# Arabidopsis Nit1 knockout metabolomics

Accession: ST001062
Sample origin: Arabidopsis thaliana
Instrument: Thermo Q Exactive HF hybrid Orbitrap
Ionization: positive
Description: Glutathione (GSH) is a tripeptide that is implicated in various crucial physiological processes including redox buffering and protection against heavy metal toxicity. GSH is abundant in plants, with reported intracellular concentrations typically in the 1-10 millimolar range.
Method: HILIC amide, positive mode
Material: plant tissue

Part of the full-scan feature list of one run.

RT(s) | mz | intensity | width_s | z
176 | 161.1326 | 3.5e6 | 3 | -
176 | 190.1075 | 1.3e6 | 6 | -
176 | 92.0370 | 1.2e6 | 7 | -
177 | 118.1228 | 9.5e5 | 3 | -
177 | 113.0346 | 4.0e6 | 5 | -
177 | 161.1326 | 7.2e6 | 4 | -
177 | 189.1275 | 6.9e6 | 5 | -
177 | 388.2051 | 5.1e6 | 6 | 1
177 | 425.1575 | 3.9e6 | 5 | -
177 | 113.0598 | 3.1e6 | 4 | -
177 | 782.5691 | 2.9e6 | 10 | 1
177 | 299.0530 | 2.6e6 | 5 | 1
177 | 165.1275 | 2.1e6 | 7 | -
177 | 151.0755 | 1.9e6 | 5 | -
177 | 226.1520 | 1.8e6 | 5 | -
177 | 409.1836 | 1.8e6 | 4 | 1
177 | 283.0791 | 1.4e6 | 6 | 1
177 | 209.1451 | 1.3e6 | 6 | -
177 | 207.1266 | 1.3e6 | 6 | -
177 | 155.1180 | 1.1e6 | 3 | -
177 | 339.1079 | 1.1e6 | 8 | 1
177 | 195.0654 | 1.0e6 | 8 | -
177 | 369.1912 | 1.0e6 | 6 | -
179 | 119.0857 | 3.6e6 | 6 | 1
179 | 121.1013 | 1.6e6 | 7 | -
179 | 136.1204 | 1.0e6 | 6 | -
179 | 163.1118 | 7.4e6 | 5 | -
179 | 123.0805 | 4.0e6 | 6 | 1
179 | 780.5540 | 3.4e6 | 9 | -
179 | 179.1432 | 3.4e6 | 5 | 1
179 | 88.0758 | 3.1e6 | 19 | 1
179 | 432.2595 | 2.6e6 | 5 | 1
179 | 107.0856 | 1.3e6 | 7 | -
179 | 198.1126 | 1.2e6 | 4 | -
179 | 445.2549 | 1.1e6 | 6 | 1
179 | 190.1308 | 9.7e5 | 4 | -
180 | 113.0346 | 4.2e6 | 4 | 1
180 | 446.2753 | 1.1e6 | 2 | -
181 | 204.1134 | 5.4e6 | 2 | 1
182 | 141.0408 | 4.6e6 | 3 | -
